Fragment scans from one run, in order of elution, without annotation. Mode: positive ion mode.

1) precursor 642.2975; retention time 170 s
121.0654 49
149.1344 38
207.1407 57
209.0824 73
261.1523 67
289.1483 214
291.1624 39
307.1591 165
325.1693 48
331.0870 43
335.1520 70
353.1642 63
399.2062 37
427.1964 999
428.1998 293
445.2162 174
446.2178 47
542.3417 40

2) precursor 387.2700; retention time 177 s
81.0712 64
84.0818 30
102.0925 31
114.0930 132
123.1186 44
137.0614 117
145.0507 34
155.0705 329
163.0391 200
173.0833 65
178.1229 164
202.1105 146
205.1312 999
206.1374 125
217.1099 36
322.9078 32

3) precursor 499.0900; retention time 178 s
85.0296 48
87.0451 40
114.0928 129
130.0513 57
139.1703 31
177.1285 35
210.1154 185
240.1230 414
289.1476 59
307.1591 53
308.0336 225
309.0416 193
335.1566 42
438.8821 45
453.3531 36
454.1917 50
499.0844 999

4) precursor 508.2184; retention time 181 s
85.0295 73
109.0292 65
114.0930 195
127.0398 42
142.0399 48
148.0529 51
149.0609 100
177.0567 251
191.0570 48
191.0732 241
209.0839 236
210.0898 53
237.0795 999
238.0821 163
300.3536 49
317.0649 666
318.0686 920
319.0748 97

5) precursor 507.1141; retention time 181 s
85.0297 34
109.0299 45
127.0391 57
191.0730 39
209.0843 32
237.0761 151
302.0460 40
317.0135 36
317.0653 999
318.0690 204

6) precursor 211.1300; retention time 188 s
81.0350 176
81.0713 119
83.0866 77
85.0298 58
88.0768 97
91.0556 117
93.0711 49
95.0508 194
105.0710 53
110.0615 160
121.1026 128
130.0863 999
138.0568 120
147.1181 57
149.0974 55
166.0499 633
193.1221 194
194.0479 407

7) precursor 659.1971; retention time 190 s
315.0552 51
316.0608 34
329.0657 128
331.0452 47
331.0811 999
332.0844 222
497.1471 292
498.1495 123

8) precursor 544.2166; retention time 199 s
89.0609 66
114.0925 75
131.0380 44
160.1167 49
195.1038 56
209.1074 55
221.1062 58
223.1000 54
235.1230 78
254.1386 435
266.1417 75
284.1490 999
285.1545 97
327.2389 50
397.1744 57
498.2174 107

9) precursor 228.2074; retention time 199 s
81.0710 251
85.0773 242
86.0605 999
107.0502 204
107.0869 125
109.1026 716
119.0870 200
121.1024 125
127.0404 160
135.0455 165
137.0977 139
163.9423 204
165.1294 211
170.0831 404
170.1306 155
181.9533 177
188.1411 204
212.1422 499

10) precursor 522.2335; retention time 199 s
89.0612 101
121.0666 114
123.1184 52
131.0505 53
148.0531 51
149.0617 129
163.0776 36
177.0575 122
181.0876 57
191.0703 276
192.0791 43
203.1811 48
209.0841 102
224.1067 46
237.0756 999
238.0833 180
331.0827 37
332.0886 39

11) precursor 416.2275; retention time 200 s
93.0713 24
104.8620 24
110.0511 25
138.9828 26
182.0825 33
202.1096 41
224.0898 27
276.1965 185
277.2028 53
292.1953 128
310.2059 33
320.1855 447
321.1945 143
380.2126 117
398.2253 172
399.2304 60
416.2275 999

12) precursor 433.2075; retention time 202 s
83.0505 69
87.0451 37
111.0458 124
127.0766 39
155.0702 999
156.0738 93
173.0808 145
202.1100 51
217.1108 160
389.1814 94
433.2065 328

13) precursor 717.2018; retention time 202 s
315.0521 55
316.0607 32
329.0717 128
331.0810 999
332.0842 207
527.1555 178
528.1630 31
555.1530 31
575.5117 37
576.5164 36

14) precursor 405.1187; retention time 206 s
270.0530 41
315.0497 136
316.0559 92
331.0252 37
331.0446 49
331.0810 999
332.0843 228
405.1177 532

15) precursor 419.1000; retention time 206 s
81.0711 75
137.0616 135
161.0598 126
199.0779 66
202.1111 79
255.0691 84
256.0728 129
284.0678 571
285.0711 134
291.1010 148
299.0551 580
300.0644 125
312.0685 198
329.0654 243
330.0726 306
331.0806 453
332.0898 73
419.0972 999

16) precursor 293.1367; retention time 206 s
81.0712 215
84.0821 56
87.0410 40
87.0456 221
90.9779 141
101.0610 52
123.1185 199
143.0963 158
157.0514 220
161.0138 39
172.0991 143
202.1098 163
293.1358 999

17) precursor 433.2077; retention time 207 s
81.0708 38
83.0505 65
111.0456 107
127.0766 40
155.0703 999
156.0737 104
173.0834 200
202.1105 61
217.1073 139
331.0875 60
389.1861 82
433.2071 316

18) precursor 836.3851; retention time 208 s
81.0708 65
109.0658 55
233.0616 58
264.1446 82
270.1039 134
275.2038 99
338.1817 60
356.1945 216
453.2395 58
458.2142 99
459.2203 95
509.2775 56
527.2781 999
528.2815 405
582.2985 80
599.3065 58
674.3418 245
675.3472 62

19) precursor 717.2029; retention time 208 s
315.0555 61
329.0645 96
331.0452 53
331.0810 999
332.0845 200
527.1528 89
528.1611 32
555.1486 152
556.1619 45
575.5152 57
576.5190 48

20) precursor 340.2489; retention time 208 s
81.0712 78
84.0822 30
95.0866 30
109.1024 71
123.1179 41
133.0665 39
137.0611 29
139.0772 33
143.0959 24
151.1493 41
167.1450 20
195.1380 447
196.1437 73
202.1099 84
216.1622 44
281.1509 20
281.1794 91
340.2482 999

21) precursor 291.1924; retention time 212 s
81.0713 208
84.0819 51
86.0615 58
87.0446 895
90.9783 48
95.0864 46
101.0613 542
123.1180 63
133.0662 61
143.0955 73
145.0505 57
167.1066 253
172.0993 999
173.1008 98
186.1153 796
187.1177 57
202.1104 152
273.1887 43

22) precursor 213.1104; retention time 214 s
81.0713 236
83.0226 78
83.0504 74
84.9611 303
88.0769 330
93.0711 96
95.0869 80
107.0869 105
130.0862 474
131.0909 75
151.1142 88
155.0719 98
161.1340 78
167.1085 83
176.9409 219
195.1410 248
198.0498 474
213.1100 999

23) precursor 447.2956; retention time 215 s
81.0715 18
87.0453 32
99.0458 15
123.1184 58
133.0649 109
155.0719 17
197.9279 14
202.1096 20
207.1723 15
234.2648 16
287.0555 117
321.1714 31
354.0971 17
375.1066 16
447.2928 999

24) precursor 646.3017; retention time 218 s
76.0229 186
81.0713 234
162.0242 223
179.0488 294
194.1022 75
231.0460 180
233.0629 227
289.1832 87
321.1576 249
346.1888 200
364.1934 452
365.2040 135
467.2206 444
468.2249 143
499.2468 999
500.2486 324
501.2546 76
571.2786 76

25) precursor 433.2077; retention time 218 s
83.0505 57
111.0456 173
129.0560 60
155.0702 999
156.0759 67
173.0812 229
217.1068 154
389.1873 92
433.2068 325

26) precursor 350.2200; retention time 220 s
81.0712 593
86.0610 192
90.9779 245
91.9265 307
95.0866 192
99.0451 223
101.0610 262
102.0929 170
109.1025 182
111.0826 146
111.8401 118
123.1184 999
143.0959 577
145.0506 318
178.8046 122
202.1106 789
202.1746 145

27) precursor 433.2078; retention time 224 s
83.0505 78
111.0456 138
123.1172 132
127.0403 52
151.1134 52
155.0702 999
156.0760 98
173.0811 227
202.1101 59
217.1077 151
389.1864 80
433.2070 441

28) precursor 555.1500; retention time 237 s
145.0296 79
169.0513 75
177.0547 999
181.0521 237
208.0762 208
255.0681 80
256.0757 91
284.0679 405
285.0738 135
299.0551 448
300.0625 84
312.0676 244
315.0545 182
329.0658 633
330.0773 305
331.0810 996
332.0869 160
555.1481 726

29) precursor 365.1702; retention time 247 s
79.0551 36
81.0710 38
90.9775 39
93.0707 49
95.0865 32
123.1177 54
146.9818 963
164.9946 234
203.0478 109
221.0586 33
247.0704 536
248.0759 45
265.0809 999
266.0878 58
275.2013 188
284.1305 59
321.1463 52
349.2407 44

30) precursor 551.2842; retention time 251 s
81.0712 12
119.0509 46
147.0441 278
148.0477 27
184.0762 39
277.1699 10
355.1225 19
389.2359 16
551.2827 999

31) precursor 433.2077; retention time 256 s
83.0505 73
111.0456 179
123.1172 35
127.0764 48
155.0703 999
156.0760 112
173.0809 223
202.1098 54
217.1073 180
365.2372 40
365.2834 169
389.1883 73
399.2422 47
433.2067 379

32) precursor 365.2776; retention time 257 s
123.1185 33
126.0527 847
127.0578 44
240.2098 31
240.2321 516
241.2397 109
262.1890 45
262.2139 735
263.2173 180
307.2392 52
307.2717 999
308.2751 245

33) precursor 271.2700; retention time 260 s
95.0860 39
99.0449 33
159.0205 42
240.2321 999
241.2354 190
254.2479 127

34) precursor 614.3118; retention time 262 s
81.0711 73
114.0386 62
168.0842 147
231.0466 74
255.0840 54
264.1454 55
270.1031 140
271.1141 73
275.2048 75
296.1678 448
297.1758 85
382.2476 78
398.1869 318
399.1905 143
467.2574 999
468.2603 334
469.2604 91
539.2780 94

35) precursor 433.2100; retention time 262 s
83.0506 69
111.0444 146
123.1178 42
127.0769 46
129.0564 47
155.0703 999
156.0738 118
173.0811 191
217.1076 145
227.1303 44
389.1813 94
399.2444 43
433.2061 341

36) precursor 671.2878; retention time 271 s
105.9055 22
147.0457 129
237.7468 23
290.6948 24
331.0871 126
437.1902 22
487.6655 21
634.2953 30
671.2880 999

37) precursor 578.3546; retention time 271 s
81.0711 118
83.0866 64
91.0558 70
95.0866 104
107.0871 66
109.0658 115
133.1022 57
147.0455 65
147.1181 99
236.8795 57
275.2006 624
276.2060 149
349.2374 999
350.2465 242
367.2538 77
381.2673 195
566.0924 81
570.3121 61

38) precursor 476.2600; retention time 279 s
81.0349 34
111.0456 40
129.0562 32
133.0649 999
134.0683 133
151.0775 44
279.1232 79
297.1329 342
298.1367 63

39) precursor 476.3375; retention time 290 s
81.0708 10
86.1016 6
91.0555 6
129.0557 7
133.0648 191
134.0692 19
151.0771 10
190.1249 12
202.1107 9
279.1247 16
297.1389 31
335.2610 7
400.2889 8
476.3371 999

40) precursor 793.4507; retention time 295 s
379.2466 110
437.1932 999
438.1965 279

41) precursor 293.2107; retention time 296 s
79.0549 243
81.0705 999
91.0548 210
93.0704 296
95.0861 345
105.0702 319
107.0860 274
109.0650 618
109.1014 217
119.0858 369
121.1013 239
123.0805 179
133.0649 276
133.1012 298
147.1169 395
275.2005 775
276.2028 209
293.2148 725

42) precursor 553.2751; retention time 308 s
81.0712 138
83.0866 45
89.0611 132
95.0506 40
95.0865 64
97.0661 35
107.0869 35
109.1027 60
123.1180 40
125.0978 47
133.0870 67
155.0115 54
198.9744 401
258.2819 107
313.2777 40
337.2739 371
529.8327 38
553.2761 999

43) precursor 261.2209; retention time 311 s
81.0705 702
93.0704 717
95.0860 778
107.0859 721
109.1016 672
119.0870 460
121.1014 999
131.0872 388
133.1028 445
135.1169 703
147.1185 493
149.1326 724
155.0702 531
158.0811 740
161.1344 434
163.1479 520
173.1346 440
243.2106 810

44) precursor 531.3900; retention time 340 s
89.0061 240
115.0215 290
143.0161 999
144.0195 38
161.0266 69
329.2142 156
531.3867 725

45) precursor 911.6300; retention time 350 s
81.0713 8
85.0774 29
89.0609 9
93.0716 11
95.0865 8
129.0321 7
131.0863 9
132.9491 9
182.8640 7
184.0760 93
217.8891 9
283.2672 32
296.7309 9
320.6527 8
396.3903 19
911.6277 999

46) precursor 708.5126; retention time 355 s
89.0602 40
327.0775 133
383.1403 334
384.1438 91
439.2029 618
440.2062 201
495.2655 999
496.2688 394
497.2715 56
551.3280 483
552.3317 226
553.3347 33
607.3907 489
608.3938 253
609.3975 47
663.4529 358
664.4565 237
665.4595 43

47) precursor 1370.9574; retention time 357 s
327.0786 41
383.1404 171
439.2030 500
440.2065 117
495.2657 999
496.2691 291
551.3282 506
552.3317 176
607.3911 500
608.3944 178
663.4534 775
664.4567 356
665.4595 33
708.5115 82
709.5135 36

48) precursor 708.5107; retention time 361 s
327.0776 127
383.1404 366
384.1436 103
439.2031 653
440.2063 235
495.2656 999
496.2690 432
497.2711 65
551.3282 498
552.3315 257
553.3339 48
607.3909 566
608.3940 325
609.3971 63
663.4531 438
664.4565 281
665.4600 55

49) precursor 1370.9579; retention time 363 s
327.0775 47
383.1401 170
384.1432 36
439.2029 461
440.2065 108
495.2655 999
496.2688 297
551.3280 561
552.3314 191
607.3906 533
608.3936 196
663.4529 858
664.4563 360
665.4597 31
708.5104 83
709.5140 35

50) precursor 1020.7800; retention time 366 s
81.0710 46
85.0772 57
87.0449 33
97.1024 35
101.0974 133
115.0770 60
115.1134 844
116.1162 38
117.0913 487
173.1537 999
174.1590 108
175.1353 101
231.1980 37
360.3676 126
447.3535 107
448.3541 36
751.1066 36
763.4086 33

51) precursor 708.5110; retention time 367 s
134.9818 70
327.0770 100
383.1404 250
384.1441 74
439.2032 509
440.2063 171
495.2657 999
496.2691 394
497.2705 51
551.3282 591
552.3316 267
597.4855 54
607.3907 621
608.3939 344
609.3981 55
663.4533 463
664.4569 299
665.4604 58

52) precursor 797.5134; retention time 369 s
81.0713 20
85.0771 10
86.0978 8
93.0714 15
95.0869 23
107.0867 9
109.1025 8
112.0881 8
119.0864 8
121.1026 8
123.1179 7
147.1184 7
159.1186 7
184.0735 116
199.1363 6
463.2722 10
519.2936 6
797.5168 999

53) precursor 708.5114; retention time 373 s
81.0712 80
95.0867 79
134.9818 220
327.0775 135
383.1406 284
384.1504 68
439.2034 521
440.2060 233
495.1993 52
495.2655 999
496.2691 379
551.3278 520
552.3314 227
597.4845 144
607.3918 527
608.3922 234
663.4529 402
664.4586 188

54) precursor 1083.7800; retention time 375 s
291.8990 36
713.0646 31
757.9808 35
771.9100 29
1083.7736 999

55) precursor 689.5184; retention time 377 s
81.0708 12
83.0867 6
89.0608 5
95.0862 28
97.1027 10
107.0870 8
109.1023 9
121.1029 8
189.1135 6
227.1303 6
575.5137 24
689.5169 999

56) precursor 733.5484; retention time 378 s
81.0713 74
85.0773 16
86.0977 14
93.0713 17
95.0869 57
109.1023 27
133.0875 14
133.1031 18
134.9835 216
135.1178 23
184.0733 103
516.8611 14
549.3810 16
599.5145 30
621.4977 110
622.5024 64
623.4981 22
733.5454 999

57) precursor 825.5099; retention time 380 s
79.0555 32
81.0712 83
85.0298 111
87.0454 26
93.0713 70
95.0870 87
101.0250 88
107.0865 30
109.0297 30
109.1018 37
127.0408 80
135.1185 23
184.0752 29
262.2570 73
335.2623 25
547.2876 395
548.2928 134
825.5112 999

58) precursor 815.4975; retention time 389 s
81.0711 60
85.1024 36
89.0608 39
95.0866 36
107.0873 46
119.0865 39
121.1024 38
151.0765 117
184.0760 332
227.2040 61
280.2667 44
303.7115 38
308.1946 38
636.6019 60
654.5984 43
686.4514 52
687.4563 44
815.5058 999

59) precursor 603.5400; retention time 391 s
81.0711 41
83.0867 23
87.0447 174
95.0868 58
105.0019 92
109.1026 23
121.0660 40
127.0402 30
163.0773 38
177.1275 430
207.1017 264
219.1398 26
227.2022 57
255.2316 204
263.1642 261
264.1718 66
269.2475 191
603.5447 999

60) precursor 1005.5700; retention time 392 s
81.0711 44
166.0013 39
167.1963 33
207.1473 34
209.1751 36
497.3159 38
519.2974 47
526.0477 41
659.3713 87
681.3570 159
682.3623 62
725.6962 37
937.5820 999
938.5894 546
939.6028 133

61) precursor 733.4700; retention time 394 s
81.0713 316
89.0609 47
91.0557 45
93.0711 52
95.0861 254
105.0712 55
109.1027 67
134.9818 999
184.0760 208
263.2404 44
269.2468 259
283.2637 317
297.2836 155
599.5043 94
600.5157 53
621.4840 667
622.4871 338
623.5068 106

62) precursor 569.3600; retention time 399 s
78.0576 28
81.0710 67
83.0867 47
93.0709 74
95.0867 133
96.9774 35
99.9359 34
109.1015 293
119.0865 44
121.1022 49
133.1037 33
183.1183 38
263.7243 40
283.2650 39
311.2999 171
329.1597 210
467.3532 35
569.3652 999

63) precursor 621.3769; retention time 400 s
263.2027 48
313.1805 918
314.1839 173
553.3900 999
554.3923 452
555.4026 61

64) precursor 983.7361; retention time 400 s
187.0365 158
313.1806 755
314.1836 128
453.3337 89
553.3898 999
554.3931 365
555.3913 72

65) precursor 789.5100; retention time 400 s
81.0709 18
93.0709 19
95.0867 36
109.1028 36
119.0866 12
175.1346 13
184.0761 194
198.9743 219
199.0233 17
483.3025 14
511.2904 124
512.3000 45
533.2724 186
534.2853 57
559.1261 12
613.4905 44
614.4893 17
789.5117 999

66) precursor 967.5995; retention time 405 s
81.0710 32
85.0299 100
91.0400 51
95.0868 35
97.0300 88
109.1022 31
127.0403 35
347.1024 26
521.3190 42
522.3176 32
684.3765 87
685.3807 44
686.3907 113
687.3815 100
711.3712 126
712.3709 25
793.7551 24
967.6050 999

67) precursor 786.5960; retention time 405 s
81.0713 48
86.0970 110
95.0870 64
97.1027 33
109.1027 39
125.0015 47
184.0507 31
184.0733 999
185.0768 88
239.2371 90
415.2768 47
420.1976 30
508.2090 159
509.2204 32

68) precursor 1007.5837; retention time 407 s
75.0376 47
91.0402 53
152.1814 57
263.0792 51
310.9187 54
521.3232 95
571.1799 59
659.3782 73
683.3634 176
684.3694 79
717.2466 65
939.6043 999
940.6088 779
941.6218 216

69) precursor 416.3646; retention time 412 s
150.0676 208
151.0754 999
152.0793 142
164.0832 48
177.0909 57
191.1066 261
192.1100 44
205.1223 31
416.3647 604

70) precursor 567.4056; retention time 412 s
81.0712 116
83.0869 52
95.0865 58
109.1026 77
121.1027 38
123.1182 38
133.1021 41
135.1185 40
145.1022 32
157.1037 32
277.2170 116
279.1968 37
295.2301 42
313.1805 999
314.1899 149
327.1959 875
328.2058 165
353.9004 37

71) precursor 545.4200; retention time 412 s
77.0067 43
83.0869 61
85.1018 112
95.0870 65
97.1026 81
105.0008 999
111.1183 78
123.0127 73
345.2126 45

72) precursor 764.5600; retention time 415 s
79.0555 13
81.0712 55
83.0865 17
93.0713 26
95.0860 57
107.0869 23
109.1028 31
121.1029 21
135.1183 9
158.0832 27
195.0030 177
482.3194 27
574.5031 32
575.5027 131
576.5060 62
577.5270 25
593.4662 24
764.5641 999

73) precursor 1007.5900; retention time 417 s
85.0298 31
379.2474 30
405.1414 93
421.1379 51
521.3181 47
528.8053 34
558.6173 33
624.0618 34
659.3729 150
660.3797 39
683.3600 186
684.3812 106
939.6006 999
940.6004 599
941.6230 162

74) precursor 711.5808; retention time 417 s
81.0713 40
83.0869 13
85.1024 15
95.0860 61
97.1024 32
102.9864 50
109.1023 13
119.0868 14
120.9955 122
134.9832 32
135.1181 12
255.2348 13
425.3277 10
565.5317 11
597.4880 57
598.4970 31
599.5114 36
711.5743 999

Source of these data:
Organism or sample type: Zea mays
Instrument: Q-Exactive
Health: infected
Method: Q-Exactive LC-MS/MS
Data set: 3D-Maize I
Accession: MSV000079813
